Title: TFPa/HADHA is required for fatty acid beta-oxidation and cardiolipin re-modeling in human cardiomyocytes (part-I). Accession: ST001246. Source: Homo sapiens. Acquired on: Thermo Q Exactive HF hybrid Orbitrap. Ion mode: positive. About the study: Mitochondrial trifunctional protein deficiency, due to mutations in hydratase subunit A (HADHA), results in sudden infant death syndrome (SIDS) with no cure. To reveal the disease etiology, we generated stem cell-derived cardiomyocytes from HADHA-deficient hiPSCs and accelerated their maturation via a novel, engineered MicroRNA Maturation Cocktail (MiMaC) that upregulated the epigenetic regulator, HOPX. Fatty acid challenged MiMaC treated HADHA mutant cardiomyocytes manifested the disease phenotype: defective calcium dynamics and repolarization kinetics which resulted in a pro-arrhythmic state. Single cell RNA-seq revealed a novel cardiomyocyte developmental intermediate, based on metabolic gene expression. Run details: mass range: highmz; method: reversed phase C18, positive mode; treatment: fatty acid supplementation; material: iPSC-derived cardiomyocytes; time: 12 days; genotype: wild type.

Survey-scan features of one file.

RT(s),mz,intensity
261,1845.989,5.7e4
261,1747.539,5.0e4
261,1384.013,4.5e4
261,1637.061,3.2e5
261,1551.059,1.8e5
261,1434.054,9.8e4
261,1753.052,8.9e4
261,1575.062,8.6e4
261,1818.070,7.9e4
261,1629.108,6.7e4
261,1589.061,6.3e4
261,1535.087,5.8e4
261,1749.043,5.6e4
261,1822.027,5.5e4
261,1789.018,4.8e4
261,1735.528,4.5e4
261,1724.034,4.2e4
261,1525.042,4.0e4
261,1587.039,3.8e4
261,1772.535,3.8e4
261,1233.765,3.7e4
262,1510.084,3.4e5
262,1209.747,2.7e5
262,1560.100,1.5e5
262,1659.052,1.5e5
262,1333.984,1.4e5
262,1728.052,1.3e5
262,1250.816,1.2e5
262,1688.086,1.1e5
262,1603.094,6.7e4
262,1294.274,6.0e4
262,1737.550,5.9e4
262,1833.025,5.6e4
262,1245.785,5.4e4
262,1782.534,5.0e4
262,1291.762,4.7e4
262,1272.810,4.7e4
262,1779.546,4.6e4
262,1711.070,4.3e4
262,1794.526,4.2e4
262,1249.956,4.1e4
262,1736.008,4.0e4
262,1778.015,3.9e4
262,1265.711,1.4e5
262,1746.538,3.9e4
262,1340.776,3.8e4
262,1741.524,3.7e4
262,1572.368,4.2e4
262,1572.868,3.7e4
263,1809.009,4.0e4
263,1574.045,3.7e4
263,1307.698,1.4e5
263,1746.098,5.8e4
263,1718.053,4.8e4
263,1696.076,3.8e4
263,1271.716,5.0e4
263,1704.060,4.3e4
263,1803.976,3.7e4
264,1613.062,5.8e4
264,1362.006,5.4e4
264,1664.090,6.0e4
264,1636.050,4.7e4
264,1789.052,5.1e4
265,1788.032,6.1e4
265,1744.063,5.6e4
265,1362.507,6.8e4
265,1635.047,5.1e4
266,1219.728,5.3e4
266,1486.085,4.5e4
267,1573.045,4.0e4
267,1497.098,4.3e4
267,1521.101,4.3e4
267,1275.758,2.5e5
267,1623.066,4.5e4
267,1532.064,3.7e4
267,1626.082,3.6e4
268,1666.064,5.1e4
268,1498.101,4.6e4
268,1255.791,4.5e4
268,1706.032,4.0e4
268,1628.103,4.0e4
268,1525.140,5.5e4
268,1252.784,4.1e4
268,1558.086,1.7e5
268,1547.121,8.6e4
268,1624.077,4.8e4
268,1616.048,4.2e4
268,1701.021,3.7e4
268,1584.103,2.9e5
268,1536.103,2.9e5
268,1634.123,2.4e5
268,1608.104,2.3e5
268,1512.103,1.2e5
268,1253.779,1.0e5
268,1690.108,9.6e4
268,1277.764,8.8e4
268,1639.076,8.1e4
268,1534.084,7.7e4
268,1662.068,6.7e4
268,1582.093,6.0e4
268,1626.088,6.0e4
268,1685.068,6.0e4
268,1602.093,5.8e4
268,1649.077,5.7e4
268,1759.987,5.5e4
268,1514.110,5.3e4
268,1267.747,5.0e4
268,1617.081,5.0e4
268,1751.007,4.4e4
268,1294.268,4.3e4
268,1705.033,4.3e4
268,1651.073,4.0e4
268,1231.831,4.0e4
268,1734.965,3.9e4
268,1667.046,3.8e4
268,1239.774,3.8e4
268,1286.283,3.7e4
268,1218.322,5.1e4
268,1761.986,4.8e4
268,1266.791,4.4e4
268,1235.804,4.3e4
268,1245.307,4.1e4
268,1248.300,4.0e4
268,1223.303,3.9e4
268,1264.786,3.9e4
268,1669.067,3.9e4
268,1646.058,3.8e4
268,1765.001,3.8e4
268,1736.971,3.8e4
269,1711.067,6.6e4
269,1714.985,4.1e4
269,1274.786,4.0e4
269,1689.100,9.4e4
269,1341.902,8.5e4
269,1650.081,5.1e4
269,1760.990,4.9e4
269,1243.796,4.2e4
269,1763.996,4.1e4
269,1618.086,4.0e4
269,1678.019,3.9e4
269,1655.020,3.8e4
269,1702.024,3.7e4
269,1706.165,4.1e4
270,1513.107,8.8e4
270,1605.104,5.1e4
270,1675.084,4.4e4
270,1574.052,4.0e4
270,1340.900,5.5e4
270,1597.064,4.8e4
270,1599.063,1.2e5
270,1653.123,7.3e4
270,1627.098,7.0e4
270,1342.405,4.4e4
270,1552.066,3.9e4
270,1581.115,3.8e4
270,1577.081,1.3e5
270,1676.090,5.5e4
270,1527.063,9.2e4
270,1852.225,3.7e4
271,1549.044,8.1e4
271,1505.080,3.8e4
271,1528.067,7.3e4
271,1618.060,5.3e4
271,1596.075,5.2e4
271,1640.048,4.6e4
271,1520.040,4.0e4
271,1542.019,3.9e4
271,1529.074,4.9e4
271,1802.212,3.7e4
272,1420.549,3.8e4
272,1607.129,3.7e4
272,1629.118,6.9e4
272,1651.103,6.0e4
273,1828.231,7.8e4
273,1715.115,4.6e4
274,1225.718,3.2e5
274,1219.702,6.4e4
274,1644.075,6.3e4
274,1610.124,5.8e4
274,1283.674,4.3e4
274,1671.097,3.9e4
274,1691.116,1.4e5
274,1713.106,9.5e4
274,1561.106,7.2e4
274,1670.123,6.6e4
274,1254.771,5.5e4
274,1230.290,5.5e4
274,1658.077,5.3e4
274,1405.920,5.0e4
274,1254.297,4.8e4
274,1630.104,4.7e4
274,1688.076,4.5e4
274,1469.912,4.3e4
274,1663.063,4.0e4
274,1682.061,3.8e4
274,1591.136,3.6e4
274,1224.315,4.0e4
274,1231.787,6.6e4
274,1665.078,4.7e4
274,1728.044,4.1e4
